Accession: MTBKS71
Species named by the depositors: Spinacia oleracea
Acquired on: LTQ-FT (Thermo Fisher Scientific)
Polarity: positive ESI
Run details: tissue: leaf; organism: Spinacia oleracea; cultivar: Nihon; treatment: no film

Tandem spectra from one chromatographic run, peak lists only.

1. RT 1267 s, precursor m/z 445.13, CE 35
masses: [177.18,186.15,213.24,269.02,283.38,294.14,342.91,353.03,356.38,361.17,397.74,399.94,426.46,428.46]
heights: [100,10,9,65,15,29,13,90,11,11,20,21,74,14]

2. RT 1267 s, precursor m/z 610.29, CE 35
masses: [174.16,195.11,236.22,365.27,366.26,368.18,397.20,398.23,436.10,448.20,449.20,577.25,578.27]
heights: [4,19,11,14,5,12,100,25,15,98,24,23,9]

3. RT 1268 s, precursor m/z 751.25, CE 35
masses: [291.20,311.11,315.17,323.20,325.22,333.22,335.05,347.05,401.21,419.13,505.08,523.01,541.15,559.08]
heights: [16,64,13,100,48,15,17,13,29,19,20,39,47,87]

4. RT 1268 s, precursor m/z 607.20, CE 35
masses: [265.18,363.34,394.58,395.24,575.25]
heights: [5,9,11,100,4]

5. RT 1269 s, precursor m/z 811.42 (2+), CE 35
masses: [666.07,679.70,680.34,681.09,723.15,736.27,736.98,787.75,788.49,1065.37,1164.45,1165.48,1221.47,1222.46]
heights: [32,51,52,13,15,72,100,11,14,11,26,17,12,11]

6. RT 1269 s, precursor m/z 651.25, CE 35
masses: [399.00,402.35,425.18,443.64,457.16,459.19,475.27,489.19,493.21,527.38,537.46,591.10,619.17,621.52]
heights: [28,11,21,9,100,17,8,10,9,7,8,12,65,11]

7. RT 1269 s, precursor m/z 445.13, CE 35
masses: [177.10,185.54,227.07,269.12,313.42,324.19,335.27,353.02,356.05,373.46,383.72,415.20,426.80,428.67]
heights: [64,18,12,59,21,49,16,100,61,14,39,13,21,14]

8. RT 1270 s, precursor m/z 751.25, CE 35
masses: [291.04,311.18,323.11,325.23,335.26,347.13,401.18,419.10,505.04,523.23,537.10,541.09,559.10,733.08]
heights: [23,51,74,28,19,13,24,18,12,40,14,29,100,20]

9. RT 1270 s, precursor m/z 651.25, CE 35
masses: [249.48,382.98,399.39,443.12,457.21,458.99,473.21,474.90,583.01,601.17,611.82,619.20,627.99,632.39]
heights: [14,25,20,12,100,11,15,12,21,12,15,90,29,12]

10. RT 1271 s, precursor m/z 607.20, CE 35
masses: [363.23,395.19,396.19]
heights: [11,100,4]

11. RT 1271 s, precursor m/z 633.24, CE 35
masses: [191.10,209.12,288.43,457.15,459.16,526.95,545.41,556.43,565.18,572.81,582.12,597.38,614.48,615.08]
heights: [11,100,6,9,8,6,6,7,9,7,22,6,9,27]

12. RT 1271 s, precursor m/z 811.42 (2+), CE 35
masses: [666.05,679.99,680.84,722.29,723.01,736.51,737.39,787.76,788.52,1065.39,1164.42,1165.42,1221.53,1222.47]
heights: [25,75,11,8,11,100,20,10,11,9,20,15,12,11]

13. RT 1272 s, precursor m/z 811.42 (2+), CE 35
masses: [666.02,679.81,680.48,722.62,736.56,737.51,787.82,788.61,793.08,1065.40,1164.39,1165.45,1221.47,1222.47]
heights: [22,35,38,19,100,16,8,11,9,9,19,14,11,9]

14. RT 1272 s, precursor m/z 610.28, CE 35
masses: [195.10,236.18,365.21,366.31,368.23,397.23,398.25,436.10,448.13,449.17,577.20,578.28]
heights: [18,9,13,5,10,99,26,14,100,21,24,7]

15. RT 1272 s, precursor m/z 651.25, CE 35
masses: [399.21,425.50,443.18,457.26,457.92,475.06,557.19,574.98,607.13,615.15,619.12,629.99,633.44,636.70]
heights: [29,9,23,66,11,17,10,12,22,47,100,12,46,12]

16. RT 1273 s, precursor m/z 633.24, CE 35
masses: [209.12,287.35,441.04,457.43,526.04,559.95,581.24,583.36,586.72,600.45,610.52,612.12,614.20,616.12]
heights: [100,10,13,17,11,11,11,12,14,16,20,14,53,10]

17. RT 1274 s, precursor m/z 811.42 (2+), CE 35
masses: [665.76,666.48,679.67,680.57,722.32,722.94,727.92,736.23,736.96,788.09,1065.34,1164.45,1165.49,1221.47]
heights: [21,23,56,70,19,16,16,81,100,24,12,31,21,19]

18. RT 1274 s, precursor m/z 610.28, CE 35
masses: [195.10,236.27,365.24,366.33,368.21,397.25,398.24,436.23,448.16,449.16,577.23,578.31]
heights: [18,9,13,5,11,100,26,12,98,22,23,10]

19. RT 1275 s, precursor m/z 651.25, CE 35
masses: [431.24,443.34,456.98,470.11,536.18,577.16,589.45,601.19,607.43,615.27,616.80,619.13,632.29,633.24]
heights: [25,28,39,20,22,34,21,21,43,22,69,78,26,100]

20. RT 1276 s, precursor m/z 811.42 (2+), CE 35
masses: [665.75,666.48,679.96,680.94,722.59,736.51,737.34,787.96,793.19,1065.40,1164.44,1165.40,1221.43,1222.49]
heights: [16,13,73,14,23,100,18,19,9,9,21,14,12,9]

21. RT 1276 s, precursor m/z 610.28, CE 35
masses: [195.13,236.17,365.23,366.19,368.19,397.21,398.22,436.07,448.19,449.23,577.25,578.24]
heights: [19,9,15,5,12,94,24,12,100,20,25,8]

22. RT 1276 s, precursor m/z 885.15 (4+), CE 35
masses: [841.20,869.02,1071.34,1098.78,1102.76,1109.11,1121.60,1124.35,1128.00,1130.28,1130.90,1131.54,1136.36,1141.63]
heights: [57,69,72,56,61,100,62,69,65,71,94,57,93,74]

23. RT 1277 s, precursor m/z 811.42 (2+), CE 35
masses: [666.13,679.73,680.49,722.61,736.24,736.94,788.09,793.49,1065.39,1066.41,1164.41,1165.45,1221.48,1222.47]
heights: [32,36,72,22,52,100,20,12,13,10,24,23,11,13]

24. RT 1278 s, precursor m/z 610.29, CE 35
masses: [195.08,236.14,365.21,366.19,368.19,397.22,398.23,436.01,448.17,449.25,577.22,578.24]
heights: [18,9,16,6,12,100,27,14,98,24,22,9]

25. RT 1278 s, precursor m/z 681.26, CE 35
masses: [240.07,275.75,535.77,578.40,597.15,608.12,619.39,634.99,637.03,642.54,647.53,653.37,662.33,666.80]
heights: [30,30,28,35,50,39,42,49,88,57,59,100,29,61]

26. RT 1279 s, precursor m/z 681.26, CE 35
masses: [455.90,495.20,602.74,613.36,620.38,628.81,631.87,640.36,646.23,650.72,653.91,662.69,663.38,666.90]
heights: [46,53,100,52,43,61,54,53,52,44,78,67,42,46]

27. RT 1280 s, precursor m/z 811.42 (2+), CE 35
masses: [666.14,680.07,680.94,722.65,736.60,737.39,787.83,788.53,1065.34,1066.33,1164.48,1165.47,1221.44,1222.41]
heights: [21,59,12,17,100,17,7,11,8,7,17,15,9,10]

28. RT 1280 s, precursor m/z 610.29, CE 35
masses: [195.16,236.25,365.24,366.19,368.20,397.26,398.21,436.21,448.17,449.22,577.19,578.20]
heights: [18,9,15,5,11,97,27,12,100,26,22,10]

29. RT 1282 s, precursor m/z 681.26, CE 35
masses: [213.18,433.13,492.08,494.53,532.74,590.34,591.41,620.69,623.09,628.71,629.57,658.44,663.18,665.94]
heights: [35,55,44,49,37,39,47,44,94,95,37,30,100,39]

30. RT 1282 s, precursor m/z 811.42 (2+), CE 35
masses: [665.80,666.50,680.03,680.98,722.60,736.51,737.36,787.79,788.50,1065.33,1164.43,1165.42,1221.38,1222.44]
heights: [14,16,75,10,20,100,19,9,12,10,20,12,10,7]

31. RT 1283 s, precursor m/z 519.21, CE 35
masses: [201.34,250.95,280.76,285.07,307.17,325.19,343.26,344.14,345.24,371.89,405.22,474.77,487.08,501.17]
heights: [20,22,34,22,20,25,100,40,13,24,15,19,20,43]

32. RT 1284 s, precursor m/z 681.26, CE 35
masses: [362.17,464.41,466.82,566.38,576.66,583.41,594.45,619.09,634.98,652.25,653.09,656.29,659.11,666.72]
heights: [27,33,26,26,37,33,100,41,50,30,50,23,83,45]

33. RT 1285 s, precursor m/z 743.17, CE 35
masses: [318.12,333.07,375.12,495.05,709.66]
heights: [14,100,7,4,5]

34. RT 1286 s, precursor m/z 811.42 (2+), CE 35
masses: [666.11,680.11,680.99,722.67,736.58,737.37,788.49,793.08,1065.31,1066.38,1164.45,1165.45,1221.57,1222.53]
heights: [22,64,14,15,100,21,14,6,7,6,20,19,9,8]

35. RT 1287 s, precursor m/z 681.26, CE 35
masses: [308.14,491.78,493.97,501.14,509.18,518.05,526.89,529.93,551.08,591.28,604.48,644.31,663.21,666.83]
heights: [39,35,100,43,38,36,63,87,36,86,39,43,62,39]

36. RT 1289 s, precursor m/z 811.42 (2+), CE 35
masses: [666.05,680.00,680.89,722.72,736.56,737.41,788.13,793.57,1065.37,1066.39,1164.45,1165.46,1221.46,1222.48]
heights: [20,70,14,17,100,19,16,8,9,6,19,15,10,9]

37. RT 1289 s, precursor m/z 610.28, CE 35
masses: [195.09,236.11,365.21,366.20,368.16,397.22,398.25,436.12,448.20,449.22,577.25,578.30,592.24]
heights: [17,9,15,5,11,97,28,14,100,29,26,10,5]

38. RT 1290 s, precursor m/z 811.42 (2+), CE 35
masses: [665.77,666.47,680.05,680.92,722.58,727.98,736.26,736.94,788.12,1065.38,1164.44,1165.51,1221.47,1222.49]
heights: [18,19,96,23,26,10,64,100,27,14,28,22,17,11]

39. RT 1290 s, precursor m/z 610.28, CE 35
masses: [195.05,236.12,365.25,366.27,368.10,397.24,398.25,436.18,448.18,449.20,577.21,578.22]
heights: [19,10,14,5,13,93,27,12,100,25,26,11]

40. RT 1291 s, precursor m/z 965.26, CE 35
masses: [333.24,339.14,360.14,585.33,640.11,677.58,744.62,771.46,820.70,843.39,880.93,889.12,895.94,922.18]
heights: [100,55,28,26,38,34,40,25,68,26,28,26,62,39]

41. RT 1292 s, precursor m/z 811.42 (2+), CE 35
masses: [666.08,680.09,680.97,722.61,736.27,737.00,788.44,793.55,1065.39,1066.40,1164.49,1165.40,1221.49,1222.51]
heights: [33,85,19,22,58,100,19,11,12,10,22,22,13,11]

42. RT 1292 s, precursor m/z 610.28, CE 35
masses: [195.12,236.15,365.22,366.19,368.20,397.22,398.32,436.13,448.19,449.21,577.22,578.22]
heights: [17,9,12,5,11,92,24,13,100,20,24,9]

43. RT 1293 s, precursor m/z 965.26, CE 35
masses: [318.16,333.22,338.87,339.48,345.23,375.16,465.02,495.02,500.76,704.49,759.69,763.57,803.21,812.79]
heights: [32,100,63,17,16,71,63,25,24,15,25,19,18,23]

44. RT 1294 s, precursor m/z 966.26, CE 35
masses: [314.04,339.17,360.29,419.11,465.00,473.08,539.15,696.33,803.16,825.84,871.20,880.29,916.46,934.60]
heights: [53,87,46,58,77,40,39,58,100,51,55,37,57,37]

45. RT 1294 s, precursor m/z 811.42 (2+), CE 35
masses: [666.05,680.02,680.90,722.31,723.03,736.53,737.39,788.49,793.10,1065.34,1164.48,1165.47,1221.44,1222.42]
heights: [23,65,14,10,11,100,18,12,7,9,20,14,10,7]

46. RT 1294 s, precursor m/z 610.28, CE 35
masses: [195.10,236.25,365.24,366.21,368.17,397.22,398.30,436.21,448.17,449.21,577.23,578.33,592.16]
heights: [18,9,14,5,10,100,22,12,95,23,22,8,4]

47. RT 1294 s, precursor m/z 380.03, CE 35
masses: [310.09,311.12,311.95]
heights: [10,35,100]

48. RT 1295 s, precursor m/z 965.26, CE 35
masses: [317.60,318.41,333.06,339.10,375.08,429.14,465.21,495.19,626.90,831.27,832.66,908.88,917.50,946.54]
heights: [35,11,100,95,21,9,86,11,23,20,14,9,28,13]

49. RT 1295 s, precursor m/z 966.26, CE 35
masses: [333.20,334.39,339.04,375.26,430.39,465.02,466.14,479.53,518.00,628.18,749.19,904.96,934.00,948.11]
heights: [45,100,22,56,47,25,63,30,21,20,21,34,20,36]

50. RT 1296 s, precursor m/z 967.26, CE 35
masses: [318.99,339.02,466.43,611.69,624.31,719.50,735.07,750.40,836.00,842.44,845.33,880.93,891.13,905.48]
heights: [42,55,71,100,36,36,44,41,94,41,97,59,58,54]

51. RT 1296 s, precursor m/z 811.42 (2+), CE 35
masses: [666.03,680.06,680.89,722.28,723.06,736.57,737.40,788.03,793.61,1066.39,1164.47,1165.45,1221.48,1222.45]
heights: [23,73,14,8,12,100,25,14,8,7,16,16,9,9]

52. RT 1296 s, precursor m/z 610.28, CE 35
masses: [195.09,236.21,365.21,366.30,368.15,397.18,398.21,436.17,448.17,449.21,577.20,578.20]
heights: [18,10,14,5,14,94,24,14,100,23,21,7]

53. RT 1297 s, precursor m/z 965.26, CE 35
masses: [318.12,332.08,333.14,339.03,375.19,383.39,465.29,494.92,766.80,832.54,915.84,934.67,946.70,948.58]
heights: [8,13,60,47,50,7,100,14,8,23,14,36,15,13]

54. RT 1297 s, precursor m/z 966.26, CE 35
masses: [333.18,334.03,339.10,342.21,440.37,496.15,542.29,746.37,758.35,791.23,852.31,862.57,890.42,934.39]
heights: [100,20,37,31,17,36,25,65,58,17,60,42,52,41]

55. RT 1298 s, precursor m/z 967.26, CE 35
masses: [341.22,439.37,460.26,465.00,466.44,555.36,570.23,781.19,818.11,825.02,834.09,846.10,900.44,949.03]
heights: [18,24,52,27,68,29,18,24,25,38,19,18,100,22]

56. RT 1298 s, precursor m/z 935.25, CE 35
masses: [330.11,333.21,375.23,437.02,465.19,494.95,517.77,623.57,641.15,752.73,773.34,802.79,894.94,898.32]
heights: [22,40,100,49,53,26,19,17,45,18,46,19,42,31]

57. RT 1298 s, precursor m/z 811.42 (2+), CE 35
masses: [666.05,679.71,680.44,722.62,727.61,736.24,736.96,787.96,793.15,1065.37,1164.42,1165.40,1221.50,1222.50]
heights: [37,60,75,28,9,84,100,21,13,13,28,21,14,12]

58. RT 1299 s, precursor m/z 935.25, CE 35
masses: [309.13,318.00,333.13,375.10,437.20,465.08,641.00,698.91,773.19,787.40,790.91,791.73,802.77,868.95]
heights: [27,37,70,100,26,64,52,31,50,23,38,30,27,29]

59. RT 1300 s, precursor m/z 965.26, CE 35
masses: [317.13,333.04,339.12,375.06,789.21,789.86,801.69,803.10,875.70,876.31,884.89,910.75,912.24,949.29]
heights: [24,100,38,35,28,26,52,26,36,26,89,34,40,29]

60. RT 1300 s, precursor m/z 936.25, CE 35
masses: [309.20,333.21,374.98,465.05,466.09,495.23,506.48,670.43,719.37,753.17,804.02,830.88,865.40,918.06]
heights: [75,29,33,49,32,25,36,38,39,100,26,36,24,40]
